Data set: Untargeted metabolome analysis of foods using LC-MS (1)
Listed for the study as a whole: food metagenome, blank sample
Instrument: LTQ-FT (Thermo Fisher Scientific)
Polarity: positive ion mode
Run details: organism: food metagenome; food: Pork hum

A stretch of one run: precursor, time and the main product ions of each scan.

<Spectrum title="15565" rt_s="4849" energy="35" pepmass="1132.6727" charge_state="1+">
<productMz>1096.0746 643.6821 619.0342</productMz>
<intensity>100 23 48</intensity>
</Spectrum>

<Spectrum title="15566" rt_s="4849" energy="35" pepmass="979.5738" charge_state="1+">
<productMz>936.5209 913.0523 856.7740 748.8155 644.0262 569.9760 502.1375 478.0905 460.1327 337.3235</productMz>
<intensity>22 15 5 10 8 8 100 44 9 16</intensity>
</Spectrum>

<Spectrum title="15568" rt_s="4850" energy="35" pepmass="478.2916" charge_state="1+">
<productMz>461.2935 460.2424 418.1469 417.0542 338.3307 337.3225 264.1905</productMz>
<intensity>100 46 3 3 49 33 3</intensity>
</Spectrum>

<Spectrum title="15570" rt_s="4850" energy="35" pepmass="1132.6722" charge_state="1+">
<productMz>900.9083 871.3740 870.3232 853.4860 655.4513</productMz>
<intensity>100 17 21 36 28</intensity>
</Spectrum>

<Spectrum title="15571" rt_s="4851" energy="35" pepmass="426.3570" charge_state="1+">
<productMz>408.3402 407.4691 379.1198 367.2027 348.9052 325.0496 311.2709 297.1822 283.0821 274.2576 269.1387 265.2606 255.2093 245.9701 241.0587 227.2657 212.9741 208.9718 205.2303 195.1707 177.0775 167.0909 166.0686 156.9757 153.1304 149.0717 143.0367</productMz>
<intensity>10 6 4 100 10 16 23 82 55 5 27 86 16 8 19 6 10 6 7 12 15 13 4 18 11 6 4</intensity>
</Spectrum>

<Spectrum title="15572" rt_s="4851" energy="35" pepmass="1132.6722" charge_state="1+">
<productMz>834.2615 405.8700</productMz>
<intensity>100 78</intensity>
</Spectrum>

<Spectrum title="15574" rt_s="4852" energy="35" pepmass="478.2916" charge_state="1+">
<productMz>461.2427 460.2626 418.2012 417.1675 338.3236 337.3214 263.2317</productMz>
<intensity>100 65 4 5 52 37 2</intensity>
</Spectrum>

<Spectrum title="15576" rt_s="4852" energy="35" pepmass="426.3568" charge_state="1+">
<productMz>416.8429 408.3322 380.1756 367.2841 325.2652 311.2612 297.2203 283.0827 269.1343 265.3225 255.1076 247.2794 241.0589 238.8855 231.1943 227.1610 212.9960 209.1591 195.0821 191.2409 180.9953 179.2025 177.0529 167.0484 156.8707 153.0208 151.1209 143.0937</productMz>
<intensity>4 8 3 95 8 29 51 63 20 100 40 44 17 2 4 10 11 7 15 14 6 2 5 11 10 3 6 5</intensity>
</Spectrum>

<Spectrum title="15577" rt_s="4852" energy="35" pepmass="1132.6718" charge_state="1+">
<productMz>1073.8003 1059.7659 998.7339 497.7326 476.2583 354.0466</productMz>
<intensity>37 13 57 14 12 100</intensity>
</Spectrum>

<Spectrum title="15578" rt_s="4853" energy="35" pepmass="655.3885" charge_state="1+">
<productMz>637.9307 636.8817 581.2366 355.0864</productMz>
<intensity>100 35 65 19</intensity>
</Spectrum>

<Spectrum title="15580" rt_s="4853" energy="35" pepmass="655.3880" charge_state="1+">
<productMz>380.6799 321.7876</productMz>
<intensity>100 56</intensity>
</Spectrum>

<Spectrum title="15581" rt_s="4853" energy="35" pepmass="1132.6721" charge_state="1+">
<productMz>1115.6306 1027.8481 1002.5818 973.8308 952.5250 496.3618 467.0785</productMz>
<intensity>24 100 15 12 29 8 10</intensity>
</Spectrum>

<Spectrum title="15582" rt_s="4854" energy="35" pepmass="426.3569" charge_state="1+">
<productMz>416.9768 408.2443 403.8948 397.3773 367.2651 333.3742 325.3293 311.0330 297.3218 283.1989 269.1613 265.2102 254.9564 247.0710 241.0820 227.1383 223.0489 213.1704 209.2295 195.1833 191.0258 185.1237 177.1774 171.1218 164.9030 163.1274 153.0177 144.1386</productMz>
<intensity>16 11 7 5 97 6 14 37 81 69 33 100 51 53 50 10 5 13 6 17 9 6 14 9 10 20 21 5</intensity>
</Spectrum>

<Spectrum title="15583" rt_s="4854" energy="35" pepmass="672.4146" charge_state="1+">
<productMz>654.3926 640.1653 637.5544 593.8525 533.7726 492.9832 479.8367 331.1913 272.0170</productMz>
<intensity>7 30 39 85 100 11 13 37 23</intensity>
</Spectrum>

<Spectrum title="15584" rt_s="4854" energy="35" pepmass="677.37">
<productMz>516.5175 515.4525</productMz>
<intensity>12 100</intensity>
</Spectrum>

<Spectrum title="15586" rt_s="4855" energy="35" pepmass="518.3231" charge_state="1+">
<productMz>500.4265 184.0669</productMz>
<intensity>100 16</intensity>
</Spectrum>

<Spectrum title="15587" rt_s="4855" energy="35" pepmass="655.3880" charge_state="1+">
<productMz>637.0516 620.0714 608.7343 595.8489 539.3478 482.8647 470.1313 453.4150</productMz>
<intensity>100 12 29 40 18 42 11 27</intensity>
</Spectrum>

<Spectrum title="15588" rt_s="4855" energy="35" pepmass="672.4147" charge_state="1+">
<productMz>655.4557 537.2500 511.1985 440.3303 353.0949</productMz>
<intensity>25 68 22 100 61</intensity>
</Spectrum>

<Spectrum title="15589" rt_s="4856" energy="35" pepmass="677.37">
<productMz>516.5029 515.4782</productMz>
<intensity>21 100</intensity>
</Spectrum>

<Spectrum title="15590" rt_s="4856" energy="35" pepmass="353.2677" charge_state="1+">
<productMz>335.3485 295.2966 263.1127 261.2437 245.1425 243.2505 237.1942 177.1360 158.9915 149.1264</productMz>
<intensity>63 3 5 100 6 54 3 11 6 2</intensity>
</Spectrum>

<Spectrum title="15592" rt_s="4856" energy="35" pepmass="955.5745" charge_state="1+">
<productMz>893.5159 478.2981 460.3793 417.3935 337.2476</productMz>
<intensity>2 100 21 2 7</intensity>
</Spectrum>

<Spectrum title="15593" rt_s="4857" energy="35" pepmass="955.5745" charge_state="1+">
<productMz>790.2977 497.9496 479.4209 478.3631 461.4020 337.2630 299.8986</productMz>
<intensity>22 52 32 100 15 37 21</intensity>
</Spectrum>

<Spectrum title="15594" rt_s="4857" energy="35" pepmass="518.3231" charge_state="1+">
<productMz>500.4564 184.0824</productMz>
<intensity>100 18</intensity>
</Spectrum>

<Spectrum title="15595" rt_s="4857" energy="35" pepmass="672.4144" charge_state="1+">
<productMz>654.4160 342.7255 331.5017</productMz>
<intensity>62 60 100</intensity>
</Spectrum>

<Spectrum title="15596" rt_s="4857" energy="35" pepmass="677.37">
<productMz>516.4290 515.4491 347.2313</productMz>
<intensity>23 100 4</intensity>
</Spectrum>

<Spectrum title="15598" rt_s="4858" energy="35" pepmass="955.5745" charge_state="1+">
<productMz>478.3506 460.3712 337.4059</productMz>
<intensity>100 20 14</intensity>
</Spectrum>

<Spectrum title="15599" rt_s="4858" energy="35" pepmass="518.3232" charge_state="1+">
<productMz>500.3825 184.0234</productMz>
<intensity>100 18</intensity>
</Spectrum>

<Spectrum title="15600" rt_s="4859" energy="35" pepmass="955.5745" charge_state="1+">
<productMz>614.7044 479.4547 478.4094 461.1213 460.0764 418.0789 337.3282</productMz>
<intensity>15 100 93 11 5 11 7</intensity>
</Spectrum>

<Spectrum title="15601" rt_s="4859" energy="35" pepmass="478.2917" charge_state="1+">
<productMz>462.2464 461.2288 460.2399 418.1941 339.3134 338.2592 337.3407</productMz>
<intensity>100 41 5 3 31 21 12</intensity>
</Spectrum>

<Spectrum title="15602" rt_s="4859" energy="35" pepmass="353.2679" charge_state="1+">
<productMz>335.3370 331.9374 263.1847 261.1432 253.0112 245.0180 243.2860 163.0924 123.1252</productMz>
<intensity>100 2 8 61 3 3 27 5 5</intensity>
</Spectrum>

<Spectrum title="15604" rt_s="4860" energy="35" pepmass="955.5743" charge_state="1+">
<productMz>894.3608 893.2609 478.2841 460.3963 337.1418</productMz>
<intensity>3 6 100 5 15</intensity>
</Spectrum>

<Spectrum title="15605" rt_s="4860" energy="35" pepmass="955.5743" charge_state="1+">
<productMz>938.4765 937.1279 827.4796 799.9968 753.0199 704.6557 696.4138 479.3325 478.3129 461.1557 460.3432 338.1236 337.2054</productMz>
<intensity>4 9 7 3 10 9 3 35 100 7 5 6 6</intensity>
</Spectrum>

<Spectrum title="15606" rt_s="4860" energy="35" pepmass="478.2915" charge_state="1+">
<productMz>462.8212 462.1658 460.5211 419.1512 339.3992 338.3063 337.3271 263.1898</productMz>
<intensity>5 100 4 7 38 12 11 3</intensity>
</Spectrum>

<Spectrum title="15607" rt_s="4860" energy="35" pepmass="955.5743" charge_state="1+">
<productMz>663.3165 480.2866 479.3561 447.6718</productMz>
<intensity>51 25 100 24</intensity>
</Spectrum>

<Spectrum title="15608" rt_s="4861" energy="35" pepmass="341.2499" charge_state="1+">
<productMz>323.2469 318.0710 217.1387</productMz>
<intensity>100 2 2</intensity>
</Spectrum>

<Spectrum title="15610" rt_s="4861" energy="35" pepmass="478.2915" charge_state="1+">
<productMz>462.2850 461.1572 460.1821 392.2361 339.3987 338.3678 337.3873</productMz>
<intensity>100 8 3 2 22 9 14</intensity>
</Spectrum>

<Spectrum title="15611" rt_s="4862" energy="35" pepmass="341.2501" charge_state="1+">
<productMz>323.2704 305.2587 247.1936 231.1847 203.1296</productMz>
<intensity>100 4 5 4 2</intensity>
</Spectrum>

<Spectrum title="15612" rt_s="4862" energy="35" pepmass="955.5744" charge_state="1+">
<productMz>911.6316 839.4080 772.5367 718.6329 699.8105 592.0957 588.0394 480.0904 479.4203 478.2156</productMz>
<intensity>9 23 15 75 8 6 16 9 20 100</intensity>
</Spectrum>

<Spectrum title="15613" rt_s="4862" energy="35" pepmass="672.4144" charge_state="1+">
<productMz>655.4722 654.6143 626.8614 612.4476 574.3685 558.3729 555.2924 531.2321 502.4705 494.1177 493.2873 480.0182 476.7155 467.7586 372.2628 332.1701 256.7352</productMz>
<intensity>49 100 26 17 11 10 7 12 27 33 23 43 4 16 5 12 17</intensity>
</Spectrum>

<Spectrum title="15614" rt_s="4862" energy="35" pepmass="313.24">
<productMz>295.1932 277.2073 257.2836 239.1191 161.0816 150.9152</productMz>
<intensity>100 14 3 2 2 5</intensity>
</Spectrum>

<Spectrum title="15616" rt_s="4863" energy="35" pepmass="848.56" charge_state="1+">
<productMz>831.5505 830.4854 812.4281 776.9862 749.5950 690.5212 689.5336 536.2415 526.5904 525.4196 475.3649 471.3840 419.4108 329.0994</productMz>
<intensity>26 100 9 2 2 5 3 3 2 3 3 2 3 3</intensity>
</Spectrum>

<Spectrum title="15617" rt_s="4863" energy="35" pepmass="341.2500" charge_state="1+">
<productMz>323.2797 305.0040 258.9176 247.1701 231.2443 217.0265 135.0984</productMz>
<intensity>100 3 2 6 2 2 2</intensity>
</Spectrum>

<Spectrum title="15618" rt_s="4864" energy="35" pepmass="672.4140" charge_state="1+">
<productMz>655.8862 641.5460 637.5814 619.9677 598.6611 560.2201 510.5958 501.2631 469.6788 459.4368 455.5227 425.8138 331.6521 330.8149 314.2709</productMz>
<intensity>100 65 76 31 24 19 40 37 26 52 56 21 24 41 49</intensity>
</Spectrum>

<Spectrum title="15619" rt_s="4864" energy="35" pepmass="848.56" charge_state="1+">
<productMz>830.4068 687.1800 596.1741 572.4775 461.9141</productMz>
<intensity>97 100 35 38 84</intensity>
</Spectrum>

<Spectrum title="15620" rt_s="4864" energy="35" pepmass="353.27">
<productMz>336.2982 335.3590 287.3148 275.0336 265.1815 261.3226 250.8958 245.0501 243.3085 204.8588 200.9805 194.8759 190.9146 163.1671 160.9298 159.1234 152.0683 144.8592 120.8694</productMz>
<intensity>3 100 3 3 5 77 2 2 50 4 4 5 2 3 5 4 4 3 3</intensity>
</Spectrum>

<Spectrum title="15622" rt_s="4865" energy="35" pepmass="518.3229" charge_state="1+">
<productMz>501.4007 500.4055 347.9473 184.1025 165.9763</productMz>
<intensity>77 100 4 37 2</intensity>
</Spectrum>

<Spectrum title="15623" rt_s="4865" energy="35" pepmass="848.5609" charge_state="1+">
<productMz>837.9620 831.6158 830.7153 812.0798 758.5891 672.3964 664.6185 655.4875 526.8832 504.9205 382.9266 342.1538</productMz>
<intensity>23 20 100 8 6 5 11 12 29 7 5 15</intensity>
</Spectrum>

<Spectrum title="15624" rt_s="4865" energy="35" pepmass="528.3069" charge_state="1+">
<productMz>510.2875 387.3364</productMz>
<intensity>6 100</intensity>
</Spectrum>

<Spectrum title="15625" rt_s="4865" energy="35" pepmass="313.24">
<productMz>303.9462 295.1689 277.1990 253.1690 169.0909 94.9523</productMz>
<intensity>3 100 18 5 2 2</intensity>
</Spectrum>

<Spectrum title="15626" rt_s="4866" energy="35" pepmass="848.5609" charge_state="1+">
<productMz>832.0156 831.3563 830.4703 813.7081 813.0381 806.4366 750.8039 713.7260 673.5895 585.4342 473.3936</productMz>
<intensity>14 100 45 9 71 20 20 15 5 40 38</intensity>
</Spectrum>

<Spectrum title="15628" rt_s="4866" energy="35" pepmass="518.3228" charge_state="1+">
<productMz>501.4709 500.4565 403.3572 370.2783 255.2029 185.0579 184.1290</productMz>
<intensity>100 68 5 2 3 10 18</intensity>
</Spectrum>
